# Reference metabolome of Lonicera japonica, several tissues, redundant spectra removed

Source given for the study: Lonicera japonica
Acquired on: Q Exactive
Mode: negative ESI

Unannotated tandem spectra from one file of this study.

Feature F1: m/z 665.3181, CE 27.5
data = {665.3240: 37.2, 333.2062: 19.7, 309.2067: 50.9, 291.1965: 15.4, 193.0499: 40.5, 149.0598: 25.6, 123.0440: 17.7, 97.0283: 100.0, 93.0333: 15.6, 69.0332: 46.2}

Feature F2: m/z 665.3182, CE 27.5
data = {591.3494: 34.1, 433.2226: 23.4, 366.2729: 46.1, 365.2694: 36.2, 309.2071: 100.0, 291.1964: 25.2, 193.0500: 21.6, 97.0282: 22.3, 69.0332: 23.8, 59.0125: 43.0}

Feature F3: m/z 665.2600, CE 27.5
data = {665.2548: 100.0, 473.1926: 18.0, 375.0693: 16.9, 309.2073: 11.5, 191.0554: 25.7, 179.0341: 26.1, 135.0442: 40.0, 133.0285: 14.6, 97.0283: 18.4, 93.0333: 12.6}

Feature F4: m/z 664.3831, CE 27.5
data = {591.3488: 8.1, 590.3462: 60.6, 366.2732: 9.9, 365.2693: 100.0, 309.2072: 19.9, 199.1331: 22.5, 97.0283: 5.4, 78.9577: 9.1, 69.0332: 6.2, 59.0125: 21.6}

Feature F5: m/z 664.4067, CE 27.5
data = {61.9870: 100.0}

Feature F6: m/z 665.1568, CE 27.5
data = {489.1252: 38.3, 177.0548: 20.8, 175.0241: 100.0, 173.0086: 25.4, 153.0550: 20.7, 115.0026: 61.3, 101.0232: 21.1, 87.0075: 63.1, 71.0126: 29.0, 59.0125: 23.2}

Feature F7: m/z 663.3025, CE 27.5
data = {471.2385: 38.8, 308.0898: 9.6, 191.0554: 100.0, 179.0342: 17.4, 161.0236: 12.7, 151.0393: 9.0, 135.0441: 72.3, 133.0286: 8.1, 93.0334: 9.3, 85.0282: 9.7}

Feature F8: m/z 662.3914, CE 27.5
data = {61.9870: 100.0}

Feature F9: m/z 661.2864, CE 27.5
data = {661.2863: 26.1, 469.2231: 30.5, 425.2335: 8.7, 351.0717: 13.4, 191.0553: 100.0, 179.0342: 13.3, 135.0441: 55.6, 133.0286: 8.6, 93.0333: 20.1, 85.0282: 9.6}

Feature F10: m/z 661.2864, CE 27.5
data = {661.2870: 13.8, 469.2231: 21.1, 425.2334: 6.6, 351.0714: 6.5, 191.0554: 100.0, 179.0340: 7.6, 173.0448: 5.8, 135.0441: 35.8, 93.0333: 13.9, 85.0282: 9.4}

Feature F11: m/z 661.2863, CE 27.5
data = {661.2856: 9.7, 469.2227: 23.7, 425.2336: 8.4, 191.0553: 100.0, 179.0342: 6.0, 173.0447: 5.4, 160.0158: 4.9, 135.0441: 22.8, 93.0334: 9.9, 85.0282: 9.0}

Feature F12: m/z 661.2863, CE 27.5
data = {661.2861: 9.1, 470.2263: 5.5, 469.2229: 40.4, 451.2124: 6.2, 425.2336: 4.2, 283.1342: 4.5, 192.0589: 4.2, 191.0554: 100.0, 93.0333: 8.5, 85.0282: 11.6}

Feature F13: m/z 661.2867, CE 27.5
data = {661.2859: 14.8, 469.2232: 26.6, 351.0720: 7.3, 191.0555: 100.0, 179.0342: 16.6, 161.0236: 16.9, 135.0442: 70.6, 133.0285: 12.5, 93.0334: 13.3, 85.0283: 9.2}

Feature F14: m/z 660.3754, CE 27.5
data = {152.9949: 1.3, 78.9576: 4.4, 61.9870: 100.0, 59.0125: 1.1}

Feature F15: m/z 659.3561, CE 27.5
data = {659.3566: 49.8, 577.2694: 11.0, 431.2201: 25.9, 363.1213: 11.1, 295.2277: 37.3, 277.2173: 9.6, 209.1177: 24.9, 195.1382: 10.2, 152.9949: 58.9, 78.9578: 100.0}

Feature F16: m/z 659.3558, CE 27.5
data = {659.3570: 39.0, 577.2684: 27.5, 431.2204: 21.3, 363.1209: 10.5, 295.2278: 29.6, 209.1176: 22.4, 171.0055: 10.7, 152.9949: 59.2, 80.9639: 15.0, 78.9578: 100.0}

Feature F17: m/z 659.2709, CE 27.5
data = {468.2108: 9.0, 467.2070: 54.2, 449.1954: 6.3, 441.2296: 7.2, 423.2240: 5.0, 269.0453: 34.5, 191.0553: 100.0, 173.0445: 6.2, 93.0334: 12.6, 85.0282: 12.6}

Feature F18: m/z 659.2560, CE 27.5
data = {615.2662: 25.9, 473.1303: 65.4, 429.1402: 37.5, 203.1284: 100.0, 191.0556: 26.9, 157.1226: 18.0, 121.0285: 31.8, 101.0233: 24.6, 93.0334: 24.3, 59.0125: 19.4}

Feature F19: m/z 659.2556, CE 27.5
data = {437.1815: 22.9, 389.1605: 29.5, 374.1366: 5.1, 225.0763: 25.6, 195.0656: 16.8, 191.0551: 6.6, 180.0419: 10.3, 179.0345: 9.7, 165.0183: 13.7, 59.0125: 100.0}

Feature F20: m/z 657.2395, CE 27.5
data = {435.1654: 21.9, 387.1447: 34.5, 225.0763: 85.6, 209.0813: 26.2, 195.0654: 44.5, 191.0553: 22.6, 180.0419: 24.9, 179.0341: 20.0, 165.0183: 27.8, 59.0125: 100.0}

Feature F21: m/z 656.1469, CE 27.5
data = {594.1539: 16.7, 593.1508: 100.0, 447.0938: 2.9, 286.0439: 5.2, 285.0401: 64.8, 284.0325: 42.6, 191.0549: 2.4, 151.0032: 2.8, 133.0284: 2.1, 61.9870: 6.6}

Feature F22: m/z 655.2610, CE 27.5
data = {191.0553: 15.0, 149.0446: 10.1, 131.0341: 8.7, 113.0232: 6.4, 101.0232: 6.3, 93.0332: 7.0, 89.0231: 48.5, 85.0283: 6.0, 71.0125: 31.6, 59.0125: 100.0}

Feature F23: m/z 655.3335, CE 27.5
data = {445.2076: 4.8, 253.0925: 6.3, 227.1283: 9.3, 210.1211: 6.3, 209.1177: 100.0, 191.1073: 5.4, 181.1227: 3.5, 165.1276: 3.3, 83.0490: 3.0, 59.0125: 4.1}

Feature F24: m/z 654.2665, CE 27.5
data = {422.1718: 65.2, 291.0781: 32.9, 265.0981: 76.6, 263.0827: 22.7, 247.0873: 31.1, 237.1025: 29.7, 209.1177: 100.0, 207.1019: 26.6, 191.0551: 27.3, 156.0656: 23.8}

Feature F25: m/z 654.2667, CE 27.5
data = {654.2661: 78.8, 422.1721: 28.4, 291.0776: 18.9, 285.0403: 100.0, 284.0327: 25.5, 265.0981: 35.8, 263.0824: 11.3, 247.0873: 19.1, 237.1027: 12.9, 209.1177: 21.2}

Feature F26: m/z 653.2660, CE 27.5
data = {653.2664: 56.0, 480.2169: 6.6, 479.2129: 49.6, 173.0446: 100.0, 137.0235: 6.3, 111.0440: 6.7, 93.0333: 36.0, 71.0125: 10.7, 67.0178: 7.0, 59.0125: 11.0}

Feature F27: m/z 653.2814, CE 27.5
data = {265.1441: 18.1, 225.0772: 8.9, 223.1335: 67.0, 209.1180: 7.9, 191.0553: 12.1, 155.0341: 34.4, 123.0439: 26.3, 101.0231: 22.1, 95.0126: 9.4, 59.0125: 100.0}

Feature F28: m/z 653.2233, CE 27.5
data = {653.2235: 64.6, 286.0437: 8.0, 285.0401: 100.0, 284.0325: 35.6, 256.0370: 3.4, 199.0395: 2.6, 191.0553: 3.7, 151.0027: 3.9, 133.0286: 4.7, 107.0126: 2.7}

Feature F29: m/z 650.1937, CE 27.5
data = {262.0566: 37.0, 202.0349: 15.9, 158.0448: 31.2, 142.0134: 17.3, 129.0188: 12.1, 128.0341: 6.1, 97.0281: 6.6, 96.0442: 100.0, 85.0282: 40.4, 69.0331: 6.5}

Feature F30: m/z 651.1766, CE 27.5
data = {607.1880: 37.2, 517.1572: 27.0, 499.1458: 72.1, 163.0393: 100.0, 119.0492: 75.0, 101.0233: 40.3, 89.0233: 15.8, 71.0125: 16.5, 68.9969: 21.6, 59.0126: 26.0}

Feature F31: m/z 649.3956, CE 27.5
data = {325.2008: 26.0, 323.1854: 16.8, 307.1914: 56.4, 305.1761: 69.4, 289.1807: 25.0, 225.1118: 15.1, 209.1174: 100.0, 197.1176: 22.0, 185.1170: 17.1, 171.1011: 21.6}

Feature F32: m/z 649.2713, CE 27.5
data = {225.1126: 46.6, 207.1020: 100.0, 191.0554: 92.1, 163.1121: 34.4, 135.0444: 17.1, 109.0647: 77.8, 93.0334: 21.1, 85.0281: 18.6, 71.0125: 22.6, 59.0125: 37.2}

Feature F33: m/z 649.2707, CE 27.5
data = {225.1126: 30.6, 207.1020: 78.8, 191.0554: 100.0, 173.0451: 12.9, 163.1118: 28.0, 135.0440: 12.6, 109.0648: 55.9, 93.0333: 17.3, 71.0125: 16.3, 59.0125: 20.3}

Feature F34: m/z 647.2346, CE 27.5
data = {647.2324: 33.7, 603.2082: 36.8, 275.0926: 36.3, 231.1011: 27.6, 231.0659: 81.9, 215.0708: 14.6, 213.0914: 12.6, 202.0627: 13.0, 187.0756: 100.0, 172.0521: 11.9}

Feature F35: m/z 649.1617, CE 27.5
data = {531.1337: 9.4, 473.1299: 90.7, 175.0239: 100.0, 153.0549: 9.6, 115.0025: 50.9, 113.0233: 14.3, 101.0231: 24.1, 87.0075: 93.5, 71.0125: 24.3, 59.0125: 17.8}

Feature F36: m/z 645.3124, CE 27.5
data = {253.0926: 11.6, 227.1285: 11.6, 209.1177: 76.0, 199.0969: 10.9, 191.0554: 12.5, 182.0899: 5.9, 181.0862: 100.0, 135.0806: 7.3, 83.0490: 23.6, 59.0125: 19.4}

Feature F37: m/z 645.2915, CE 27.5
data = {645.2905: 9.7, 453.2284: 34.4, 409.2378: 8.2, 352.0797: 11.5, 308.0899: 17.2, 191.0553: 88.1, 179.0341: 20.9, 151.0392: 11.4, 135.0441: 100.0, 93.0333: 10.4}

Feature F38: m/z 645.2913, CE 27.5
data = {645.2911: 75.6, 471.2383: 4.9, 191.0558: 6.1, 173.0447: 51.4, 135.0443: 15.4, 134.0364: 7.8, 111.0441: 12.0, 93.0334: 100.0, 87.0075: 18.4, 67.0176: 14.3}

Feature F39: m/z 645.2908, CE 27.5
data = {645.2907: 79.1, 191.0555: 6.4, 173.0447: 45.8, 135.0443: 14.7, 134.0363: 9.7, 111.0441: 12.5, 93.0333: 100.0, 87.0075: 20.0, 78.9577: 7.4, 67.0176: 16.5}

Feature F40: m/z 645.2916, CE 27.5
data = {645.2922: 12.1, 453.2278: 18.1, 409.2386: 9.4, 308.0902: 6.1, 191.0554: 100.0, 179.0343: 10.0, 151.0390: 5.3, 135.0441: 41.6, 93.0334: 8.8, 85.0282: 8.3}

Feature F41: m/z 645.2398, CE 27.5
data = {645.2397: 100.0, 299.0557: 9.7, 191.0556: 7.7, 153.0185: 21.4, 152.0106: 62.4, 109.0285: 33.6, 108.0205: 56.1, 101.0231: 7.6, 85.0282: 7.4, 71.0125: 8.7}

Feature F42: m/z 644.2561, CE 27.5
data = {581.2601: 20.0, 452.2157: 4.5, 349.1666: 4.6, 317.1768: 3.7, 192.0583: 3.4, 191.0554: 21.3, 101.0233: 5.2, 85.0283: 3.6, 61.9870: 100.0, 59.0125: 4.3}

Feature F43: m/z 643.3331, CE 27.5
data = {451.2124: 16.6, 269.0453: 9.3, 253.0926: 9.5, 227.1283: 14.1, 209.1176: 100.0, 197.1176: 77.7, 191.0554: 69.8, 96.9588: 9.7, 93.0333: 9.3, 85.0282: 9.6}

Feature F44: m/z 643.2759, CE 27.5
data = {643.2753: 63.5, 469.2229: 6.4, 173.0446: 46.4, 135.0442: 12.9, 134.0362: 7.0, 111.0440: 12.1, 93.0333: 100.0, 87.0075: 18.9, 67.0176: 15.5, 60.9917: 5.3}

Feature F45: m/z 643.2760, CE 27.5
data = {643.2745: 11.2, 451.2123: 8.9, 425.2335: 18.9, 197.1177: 9.4, 191.0554: 65.0, 173.0447: 10.0, 135.0441: 100.0, 134.0363: 16.9, 93.0334: 10.7, 61.9870: 7.8}

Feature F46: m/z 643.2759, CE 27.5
data = {643.2756: 68.4, 191.0556: 9.2, 173.0447: 52.3, 135.0443: 10.6, 134.0364: 5.7, 111.0441: 11.0, 93.0334: 100.0, 87.0075: 15.7, 67.0177: 13.7, 60.9918: 5.4}

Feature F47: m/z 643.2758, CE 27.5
data = {643.2753: 16.4, 451.2123: 15.8, 407.2220: 7.9, 192.0587: 3.8, 191.0553: 100.0, 173.0446: 7.9, 135.0441: 15.9, 93.0333: 20.5, 87.0074: 4.6, 85.0282: 8.6}

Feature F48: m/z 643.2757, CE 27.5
data = {643.2754: 100.0, 191.0553: 84.3, 179.0343: 12.9, 173.0447: 27.4, 135.0441: 56.6, 134.0363: 8.8, 111.0441: 11.0, 93.0333: 81.3, 87.0074: 16.3, 67.0176: 12.0}

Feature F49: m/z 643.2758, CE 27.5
data = {643.2754: 67.5, 451.2124: 23.6, 351.0720: 14.8, 308.0895: 16.0, 191.0553: 100.0, 179.0341: 21.5, 173.0447: 33.7, 135.0441: 91.6, 93.0333: 91.3, 87.0075: 15.6}

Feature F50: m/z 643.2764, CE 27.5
data = {643.2756: 5.4, 451.2129: 7.5, 407.2228: 11.4, 192.0589: 4.1, 191.0555: 100.0, 161.0237: 2.3, 135.0442: 6.1, 127.0391: 2.4, 93.0334: 5.1, 85.0283: 9.4}

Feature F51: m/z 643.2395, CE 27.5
data = {595.2186: 41.1, 417.1553: 29.3, 225.0764: 54.3, 195.0656: 78.1, 191.0554: 30.2, 181.0498: 22.5, 180.0420: 56.1, 179.0342: 28.1, 165.0185: 100.0, 137.0235: 25.1}

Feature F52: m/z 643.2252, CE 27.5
data = {643.2227: 1.3, 482.1765: 3.1, 481.1712: 24.4, 191.0553: 8.2, 155.1069: 1.8, 138.0269: 4.0, 137.0234: 100.0, 136.0157: 2.3, 93.0335: 1.7, 59.0125: 1.3}

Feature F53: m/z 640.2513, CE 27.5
data = {640.2515: 100.0, 408.1566: 43.3, 291.0778: 24.7, 265.0982: 45.6, 263.0825: 13.1, 247.0876: 24.4, 237.1030: 15.6, 191.0555: 11.9, 142.0499: 9.9, 116.0706: 9.8}

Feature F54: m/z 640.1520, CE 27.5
data = {578.1590: 1.5, 577.1567: 8.2, 270.0484: 1.5, 269.0455: 17.4, 268.0377: 3.4, 191.0553: 2.0, 61.9870: 100.0}

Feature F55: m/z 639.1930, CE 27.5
data = {217.0499: 1.2, 192.0587: 3.7, 191.0554: 100.0, 173.0446: 2.2, 127.0390: 2.5, 93.0333: 3.6, 87.0075: 2.1, 85.0283: 10.3, 71.0125: 1.5, 59.0125: 2.0}

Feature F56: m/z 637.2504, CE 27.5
data = {342.1424: 9.5, 341.1391: 100.0, 326.1156: 37.8, 311.0924: 51.6, 283.0974: 22.0, 149.0445: 19.7, 131.0339: 12.7, 89.0231: 56.8, 71.0125: 28.1, 59.0125: 40.2}

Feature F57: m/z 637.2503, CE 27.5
data = {637.2499: 75.4, 445.1864: 10.9, 191.0554: 60.0, 173.0448: 44.4, 135.0443: 17.4, 133.0286: 8.0, 111.0441: 14.1, 93.0334: 100.0, 87.0076: 18.5, 67.0176: 14.4}

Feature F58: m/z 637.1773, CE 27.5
data = {473.1298: 31.6, 429.1399: 19.1, 181.0498: 100.0, 163.0391: 33.0, 135.0441: 18.2, 121.0284: 25.7, 119.0491: 46.3, 101.0232: 18.7, 93.0334: 17.3, 59.0125: 14.2}

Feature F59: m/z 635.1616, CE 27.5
data = {635.1613: 58.9, 353.0882: 3.8, 191.0554: 100.0, 179.0343: 24.6, 173.0448: 7.6, 161.0234: 5.3, 135.0442: 20.2, 93.0334: 19.0, 87.0075: 5.6, 85.0282: 6.3}

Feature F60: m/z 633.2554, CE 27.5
data = {633.2524: 19.5, 441.1916: 33.4, 423.1813: 10.4, 192.0587: 5.5, 191.0554: 100.0, 173.0448: 8.3, 93.0333: 20.5, 87.0075: 6.3, 85.0282: 13.6, 59.0126: 4.2}
